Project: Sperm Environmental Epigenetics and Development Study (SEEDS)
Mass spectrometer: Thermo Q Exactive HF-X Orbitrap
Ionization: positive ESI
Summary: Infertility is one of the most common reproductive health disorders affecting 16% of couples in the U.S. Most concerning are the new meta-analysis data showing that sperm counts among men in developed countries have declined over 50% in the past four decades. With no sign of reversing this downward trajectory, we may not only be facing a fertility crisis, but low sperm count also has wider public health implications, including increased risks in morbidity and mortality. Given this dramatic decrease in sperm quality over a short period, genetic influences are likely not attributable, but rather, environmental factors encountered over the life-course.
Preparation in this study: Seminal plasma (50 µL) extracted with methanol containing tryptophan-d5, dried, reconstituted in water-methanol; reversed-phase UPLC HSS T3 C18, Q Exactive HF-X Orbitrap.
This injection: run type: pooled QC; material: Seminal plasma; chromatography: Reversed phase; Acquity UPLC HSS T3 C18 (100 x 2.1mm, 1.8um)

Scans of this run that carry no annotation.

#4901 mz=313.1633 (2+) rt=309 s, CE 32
strong (>30%): 129.102 136.076 182.082 299.061
medium (5-30%): 70.029 84.081 86.096 91.054 149.024 165.055 198.125 226.119 244.129 269.113 281.052 283.032 347.227 510.297

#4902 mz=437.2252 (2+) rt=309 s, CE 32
strong (>30%): 336.674 393.217 393.719 415.230
medium (5-30%): 70.065 84.045 86.097 102.056 112.087 175.119 185.093 213.088 222.656 230.637 287.179 337.173 358.686 415.730

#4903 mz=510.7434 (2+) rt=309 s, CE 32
strong (>30%): 510.744
medium (5-30%): 84.045 84.081 110.072 129.102 396.669 439.217 453.210 462.217 462.721 501.739 645.340
weak (<5%): 86.096 382.669 397.168 405.675 430.206 502.235

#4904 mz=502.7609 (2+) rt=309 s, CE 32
strong (>30%): 116.071 502.762
medium (5-30%): 70.065 84.045 84.081 86.096 110.072 129.102 130.050 431.231 445.229 445.728 861.453 889.449
weak (<5%): 72.081 431.735 748.374 776.374

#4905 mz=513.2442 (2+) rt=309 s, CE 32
strong (>30%): 84.044 84.081 86.096 110.072 129.102 130.050 513.240 1004.504
medium (5-30%): 101.070 147.075 187.070 204.100 207.127 384.181 465.224 503.737 504.732 907.450

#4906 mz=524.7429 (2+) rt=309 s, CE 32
strong (>30%): 110.071 524.743
medium (5-30%): 84.045 84.081 86.097 88.039 105.066 129.102 136.075 156.076 160.034 509.734 515.741 518.585 518.916 1026.493
weak (<5%): 133.061 510.236

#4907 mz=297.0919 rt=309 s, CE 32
strong (>30%): 265.020 266.995 281.051 283.030
medium (5-30%): 73.047 91.057 195.061 225.041 248.990 285.048
weak (<5%): 84.081 129.102 207.034 229.102 282.958

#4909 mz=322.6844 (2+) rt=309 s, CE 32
strong (>30%): 84.081 86.096 110.059 129.102 218.868 277.095 291.170 308.906
medium (5-30%): 82.065 84.044 100.075 132.104 156.523 190.876 208.884 211.108 240.138 258.653

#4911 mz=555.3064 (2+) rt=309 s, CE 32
strong (>30%): 84.044 86.096 101.071 110.072 187.144 668.318 668.649
medium (5-30%): 84.081 129.102 130.050 136.075 147.076 188.147 215.139 501.494 501.738 533.269 668.983

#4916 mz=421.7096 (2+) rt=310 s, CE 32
strong (>30%): 70.065 110.072 213.125 341.120 399.234 399.736
medium (5-30%): 84.045 84.081 86.096 87.055 88.040 116.070 120.081 128.071 129.103 229.156 302.782 614.254

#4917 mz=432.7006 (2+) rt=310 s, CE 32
strong (>30%): 86.096 201.124 205.082 229.120
medium (5-30%): 70.065 84.044 84.080 87.056 88.041 110.071 129.103 136.077 170.046 183.113 187.072 204.097 344.143 432.703

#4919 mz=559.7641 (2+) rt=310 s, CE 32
strong (>30%): 84.045 84.081 86.097 110.072 129.103 136.076 185.165
medium (5-30%): 101.071 102.055 130.050 140.071 147.076 185.092 213.161 226.120 241.082 259.094 621.895

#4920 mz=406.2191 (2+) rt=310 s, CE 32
strong (>30%): 86.096 110.071 201.124
medium (5-30%): 88.039 141.102 147.113 156.076 156.102 183.113 202.127 229.118 266.161 284.172 348.705 406.219 583.321 584.323
weak (<5%): 129.102

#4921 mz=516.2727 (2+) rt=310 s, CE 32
strong (>30%): 84.044 102.055 129.102 140.071 332.193 507.267 507.766
medium (5-30%): 72.081 84.081 86.096 147.113 184.108 185.092 226.120 259.092 261.156 431.262 471.174

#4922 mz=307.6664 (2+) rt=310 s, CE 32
strong (>30%): 70.065 386.178
medium (5-30%): 88.040 219.608 229.156 255.108 272.135 341.154 358.183 387.180
weak (<5%): 71.069 86.097 510.271

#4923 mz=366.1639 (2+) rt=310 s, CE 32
strong (>30%): 72.081 84.044 110.072 154.050 156.077 186.125 335.168 392.682 433.204 442.217
medium (5-30%): 70.065 86.096 102.055 127.087 152.072 235.109 267.055 354.836

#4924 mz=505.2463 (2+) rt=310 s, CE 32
strong (>30%): 70.065 110.071 505.247
medium (5-30%): 84.044 84.081 86.097 120.081 129.102 130.049 147.076 201.124 207.125 235.120 376.196 490.231 493.218 517.269 643.792

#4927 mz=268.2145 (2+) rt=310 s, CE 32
strong (>30%): 209.078
medium (5-30%): 81.070 84.081 99.080 112.113 129.138 250.698 259.211 259.705 268.215
weak (<5%): 58.066 98.097 107.011 136.062 251.199

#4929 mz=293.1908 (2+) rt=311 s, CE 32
strong (>30%): 102.092 123.117 193.139 202.109 293.190
medium (5-30%): 62.061 81.070 84.081 86.097 110.072 136.075 145.049 182.080 193.174 193.641 239.609 247.107 302.194

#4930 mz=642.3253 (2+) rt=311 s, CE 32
strong (>30%): 101.071 102.055 110.072 129.102 147.077 185.165 213.160 745.611 745.867 746.119
medium (5-30%): 130.050 136.076 140.071 717.848 718.103 745.357 749.860 750.121

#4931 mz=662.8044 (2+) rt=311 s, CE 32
strong (>30%): 136.076 147.077 234.109 662.807
medium (5-30%): 101.071 102.055 129.103 130.050 148.076 193.098 217.082 221.093 240.136 350.135 355.162 576.299 975.475 1091.509

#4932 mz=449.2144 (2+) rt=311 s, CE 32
strong (>30%): 70.065 84.044 84.081 86.097 110.072 120.081 129.104 136.076 145.098 185.094 216.098 302.810
medium (5-30%): 82.066 101.070 152.256 181.567 520.588

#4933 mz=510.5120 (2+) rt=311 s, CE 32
strong (>30%): 84.044 84.081 86.096 110.072 129.102 439.214 462.216 501.746
medium (5-30%): 166.061 251.153 382.666 396.669 405.676 430.209 453.214 462.718 506.262 645.351

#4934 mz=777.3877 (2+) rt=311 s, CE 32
strong (>30%): 110.071 777.391
medium (5-30%): 129.102 131.118 230.735 459.544 680.665 717.842 755.332 769.384 956.793

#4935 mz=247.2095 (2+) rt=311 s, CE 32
strong (>30%): 85.028 86.032 188.100
medium (5-30%): 60.081 187.097 238.696
weak (<5%): 61.084

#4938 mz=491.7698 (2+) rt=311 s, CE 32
strong (>30%): 116.071 129.102 491.769
medium (5-30%): 70.065 84.081 86.096 195.113 222.123 229.154 240.134 420.241 420.745 425.725 434.240 434.734 754.380 867.472 868.473

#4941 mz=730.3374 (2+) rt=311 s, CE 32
strong (>30%): 110.071 185.165 730.347
medium (5-30%): 101.071 129.103 156.077 213.096 213.159 231.097 672.819 673.080 673.330 860.078 860.425 897.095 897.440 902.771 903.116

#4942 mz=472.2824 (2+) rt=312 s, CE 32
strong (>30%): 84.081 86.096 129.102 185.165 731.406
medium (5-30%): 70.065 72.081 84.045 101.071 105.067 110.072 130.050 147.077 186.125 213.160 216.098 585.338 732.409

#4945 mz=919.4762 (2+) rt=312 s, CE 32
strong (>30%): 919.481
medium (5-30%): 129.102 187.144 197.129 215.139 261.156 332.195 755.870 756.360 812.425 910.971 1510.721
weak (<5%): 216.099 295.140 310.213 747.358 756.849 910.477

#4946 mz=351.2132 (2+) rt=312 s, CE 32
strong (>30%): 72.081 86.096 129.102 197.129 261.156 360.224
medium (5-30%): 84.044 84.081 130.086 147.113 171.149 209.093 215.139 226.119 230.150 244.130 324.193 459.292

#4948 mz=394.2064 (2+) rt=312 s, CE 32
strong (>30%): 201.123 559.292
medium (5-30%): 84.044 84.081 86.097 88.039 110.071 120.081 129.102 141.103 156.102 183.113 229.117 460.228 560.293
weak (<5%): 70.065 201.081 202.126

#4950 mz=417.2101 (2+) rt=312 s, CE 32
strong (>30%): 84.081 86.097 110.072 129.102 201.124 417.210
medium (5-30%): 72.081 84.045 88.039 130.087 147.114 156.077 186.126 227.140 266.163 366.122 408.205 408.706

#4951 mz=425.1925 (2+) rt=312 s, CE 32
strong (>30%): 84.081 86.097 110.072 311.139 416.189 425.186
medium (5-30%): 70.066 72.082 84.044 129.102 156.078 183.150 201.126 302.134 302.628 310.212 367.680 416.683

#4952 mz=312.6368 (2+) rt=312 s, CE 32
strong (>30%): 290.624 299.062
medium (5-30%): 70.065 84.081 86.097 91.054 129.103 149.024 183.150 281.052 282.111 283.032 285.075 291.124 297.043
weak (<5%): 84.044 282.612 299.141

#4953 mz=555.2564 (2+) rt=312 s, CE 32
strong (>30%): 86.096 110.072 129.102 147.076 187.144 668.319 668.652
medium (5-30%): 84.044 84.081 101.071 130.050 215.139 501.494 501.742 533.261 539.969 540.303 668.985

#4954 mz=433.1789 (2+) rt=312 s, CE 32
strong (>30%): 70.065 84.045 84.081 86.097 110.071 129.104 201.123 229.120 319.126
medium (5-30%): 72.081 77.038 88.040 147.115 156.077 187.145 423.453 423.705 459.537

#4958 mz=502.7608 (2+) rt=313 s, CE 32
strong (>30%): 84.081 86.096 116.071 129.102 260.197 502.760
medium (5-30%): 70.065 84.044 110.071 215.137 240.135 371.230 389.240 431.234 431.733 445.231 861.446 889.455

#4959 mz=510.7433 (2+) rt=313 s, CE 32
strong (>30%): 510.744
medium (5-30%): 84.044 84.081 86.096 110.072 120.081 129.102 396.672 405.678 439.212 453.207 462.217 462.720 501.736
weak (<5%): 317.636 430.212 439.714 502.232

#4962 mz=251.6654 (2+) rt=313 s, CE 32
strong (>30%): 86.096 129.102 240.134
medium (5-30%): 69.070 84.081 222.124 258.146 260.197 371.229 389.240
weak (<5%): 87.100 241.135 251.665

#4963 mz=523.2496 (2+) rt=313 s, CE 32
strong (>30%): 120.066 189.087 207.098 363.662 406.206 629.265 839.401
medium (5-30%): 87.056 102.055 171.076 183.149 216.098 244.094 355.149 406.707 463.722 515.222 630.265

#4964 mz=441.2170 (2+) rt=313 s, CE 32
strong (>30%): 70.065 129.102 441.216
medium (5-30%): 84.081 110.071 120.081 166.060 186.090 204.135 207.124 231.113 235.119 266.136 312.166 389.216 432.706 465.225 493.220

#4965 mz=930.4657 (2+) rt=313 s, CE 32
strong (>30%): 930.455
medium (5-30%): 187.144 215.139 766.860 767.354 1532.667
weak (<5%): 129.103 197.128 332.193 694.294 758.348 791.389 866.423 866.913 921.453 921.946 922.437 1533.671

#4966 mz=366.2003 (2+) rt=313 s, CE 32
strong (>30%): 84.081 86.096 129.102 131.082 242.114 366.202
medium (5-30%): 60.045 84.045 87.055 132.102 155.082 214.119 240.136 260.196 348.683 357.200 357.687 490.288

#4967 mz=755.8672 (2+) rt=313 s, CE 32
strong (>30%): 755.871
medium (5-30%): 110.071 129.102 261.156 746.866 747.357
weak (<5%): 105.066 147.113 157.097 185.092 209.092 216.098 226.121 241.082 258.108 295.141 332.195 747.849

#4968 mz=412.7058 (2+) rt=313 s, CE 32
strong (>30%): 70.065 84.081 120.081 231.113 283.656 412.706
medium (5-30%): 84.044 110.071 129.102 130.087 147.113 195.087 207.124 235.121 284.155 332.192 469.251 493.217

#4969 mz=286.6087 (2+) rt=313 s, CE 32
strong (>30%): 110.071 130.066 156.076 188.071 206.091 255.094 263.605
medium (5-30%): 70.029 86.097 159.092 164.082 208.072 225.099 246.090 253.095 254.600 255.597 270.639

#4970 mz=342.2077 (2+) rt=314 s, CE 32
strong (>30%): 72.081 129.102 197.129 261.157 360.222
medium (5-30%): 70.065 84.045 84.081 86.096 130.087 147.114 171.149 209.093 226.119 264.164 296.199 324.195 459.297

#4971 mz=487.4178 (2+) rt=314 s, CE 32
strong (>30%): 72.081 84.044 84.081 86.096 110.071 129.102 156.077
medium (5-30%): 70.065 83.060 101.070 102.055 143.118 185.092 185.166 201.123 213.099 215.139 502.747

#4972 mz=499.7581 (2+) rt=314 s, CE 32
strong (>30%): 70.065 84.081 110.071 129.102
medium (5-30%): 71.069 84.044 86.096 101.070 116.070 130.086 147.113 156.077 267.108 492.901 493.234 599.777 681.315 699.831

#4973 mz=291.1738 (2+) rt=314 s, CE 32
strong (>30%): 86.096 110.072
medium (5-30%): 138.068 157.133 185.129 218.868 221.102 223.156 249.098 251.153 259.115 269.161 274.118 302.786 319.147 337.162 380.189 468.255

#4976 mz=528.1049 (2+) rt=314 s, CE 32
strong (>30%): 110.071 129.102
medium (5-30%): 84.044 84.081 86.096 130.066 253.093 304.104 322.114 350.110 421.719 462.242 463.692 518.248 518.739 519.234 590.349 705.369

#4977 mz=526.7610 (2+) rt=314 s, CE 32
strong (>30%): 84.044 84.081 110.072 129.102 526.759
medium (5-30%): 86.096 101.071 105.066 120.081 129.069 136.076 157.098 185.092 186.088 235.120 240.145 517.753 518.246

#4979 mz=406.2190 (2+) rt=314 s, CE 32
strong (>30%): 86.096 110.071 201.123
medium (5-30%): 84.080 88.039 141.102 147.113 156.076 156.103 183.113 202.127 229.118 266.162 284.172 348.217 468.292 582.336 583.337

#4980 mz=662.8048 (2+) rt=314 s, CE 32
strong (>30%): 110.072 129.102 130.050 136.076 147.076 234.109
medium (5-30%): 101.071 102.055 173.128 195.085 221.093 240.134 306.117 576.300 598.258 658.739 658.940 659.146

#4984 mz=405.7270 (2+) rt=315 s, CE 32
strong (>30%): 86.097 110.071 201.124 405.728
medium (5-30%): 88.039 129.103 141.102 147.113 156.077 156.103 183.113 202.126 229.118 266.161 284.172 348.213 468.293 582.335

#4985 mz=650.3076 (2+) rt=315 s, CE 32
strong (>30%): 201.124 650.308
medium (5-30%): 110.071 253.093 421.718 462.246 536.249 586.261 590.340 641.305 641.800 705.368 842.428
weak (<5%): 141.102 156.102 175.119 229.118 577.268

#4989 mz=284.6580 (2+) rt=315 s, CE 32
strong (>30%): 86.096 110.071 156.077
medium (5-30%): 129.102 152.032 153.035 154.084 155.088 266.117 266.173 269.161 455.225 456.228
weak (<5%): 84.081 142.123 147.113 157.079 239.108

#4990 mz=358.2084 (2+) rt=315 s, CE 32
strong (>30%): 72.081 186.124 274.187 502.298
medium (5-30%): 70.065 87.055 88.039 110.071 127.087 141.102 158.092 169.097 175.119 201.124 214.119 229.117 341.183 403.228

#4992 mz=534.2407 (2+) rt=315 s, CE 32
strong (>30%): 534.241
medium (5-30%): 110.071 483.717 525.729
weak (<5%): 84.045 84.081 86.097 120.081 129.103 381.102 417.198 475.207 484.215 503.245 525.233 526.230 634.223 687.374

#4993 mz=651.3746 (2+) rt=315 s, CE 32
strong (>30%): 110.071 201.124
medium (5-30%): 129.102 156.102 202.126 229.118 253.093 422.220 462.244 536.752 586.762 590.343 591.344 593.296 641.804 642.300 706.369 843.432

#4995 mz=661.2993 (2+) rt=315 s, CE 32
strong (>30%): 661.299
medium (5-30%): 110.071 129.102 201.124 480.169 539.737 597.252 597.751 603.788 652.295 652.787
weak (<5%): 408.188 586.608 586.939 590.344 732.260 842.427 879.411

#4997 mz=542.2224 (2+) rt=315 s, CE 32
strong (>30%): 84.045 86.097 110.071 129.102 201.123 542.227
medium (5-30%): 84.081 101.072 102.055 130.049 147.076 229.118 504.248 504.583 511.208 520.220 533.221 533.708

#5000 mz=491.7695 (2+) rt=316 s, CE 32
strong (>30%): 116.071 129.102 491.770
medium (5-30%): 70.065 84.081 86.097 229.155 240.133 411.725 420.239 420.743 425.722 434.238 754.386 867.467 868.472
weak (<5%): 195.112 222.123

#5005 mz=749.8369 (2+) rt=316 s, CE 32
strong (>30%): 136.076 221.092 749.841
medium (5-30%): 106.050 129.102 175.071 193.084 216.098 240.135 303.130 350.134 355.161 653.802 697.316 732.318 740.840 741.326 1091.498

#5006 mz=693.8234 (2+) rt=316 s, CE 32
strong (>30%): 693.826
medium (5-30%): 110.071 129.102 201.124 253.093 465.241 641.299 677.371 680.082 680.333 684.828 685.311 688.836 792.405 871.405 871.892
weak (<5%): 636.315 929.464

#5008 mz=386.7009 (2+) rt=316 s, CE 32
strong (>30%): 308.164 364.706
medium (5-30%): 70.065 84.045 86.096 110.059 128.071 166.114 222.657 230.635 286.642 287.179 308.667 365.208
weak (<5%): 102.055 112.087 343.189 356.193

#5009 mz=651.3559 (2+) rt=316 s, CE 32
strong (>30%): 110.071 129.102 201.124
medium (5-30%): 131.082 156.102 202.127 229.119 253.092 422.220 462.240 536.753 586.764 590.342 591.345 593.296 641.800 642.305 706.369

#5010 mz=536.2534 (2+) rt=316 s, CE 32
strong (>30%): 84.044 84.081 86.096 102.055 110.071 129.102 185.165 536.253
medium (5-30%): 101.071 130.050 136.075 140.070 147.076 213.160 421.716 596.892 597.094 600.297

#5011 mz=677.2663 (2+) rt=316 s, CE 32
strong (>30%): 110.071 129.102 646.244 654.745 655.252 665.294 665.546 668.264
medium (5-30%): 136.075 201.123 426.667 633.257 645.747 646.738 649.178 655.757 661.311 668.766

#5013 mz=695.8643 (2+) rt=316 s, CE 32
strong (>30%): 101.071 110.071 129.102 185.165 213.160 274.090 672.353 814.063 814.404 814.748 850.739 851.086 851.420 856.760 857.084 857.426
medium (5-30%): 851.757 857.768

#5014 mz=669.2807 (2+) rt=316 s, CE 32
strong (>30%): 110.071 129.102
medium (5-30%): 101.072 120.081 136.075 185.165 222.126 240.136 319.139 624.288 647.294 655.297 659.305 660.288 664.299 665.048 884.740 885.103

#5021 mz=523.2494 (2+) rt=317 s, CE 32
strong (>30%): 84.044 84.081 86.097 110.072 120.081 129.102 526.259
medium (5-30%): 101.071 157.098 186.089 235.119 240.134 319.139 420.241 477.734 526.762 581.283 581.606

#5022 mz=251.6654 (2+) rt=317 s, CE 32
strong (>30%): 84.081 86.097 98.984 129.102 138.053 154.085 188.968 206.980 218.980 235.098 236.991
medium (5-30%): 145.976 149.022 167.086 177.057 206.066 240.136

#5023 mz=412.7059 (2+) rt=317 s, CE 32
strong (>30%): 84.081 110.072 129.102 301.141
medium (5-30%): 70.066 84.045 86.096 94.130 152.143 159.714 171.115 201.122 216.278 273.044 282.142
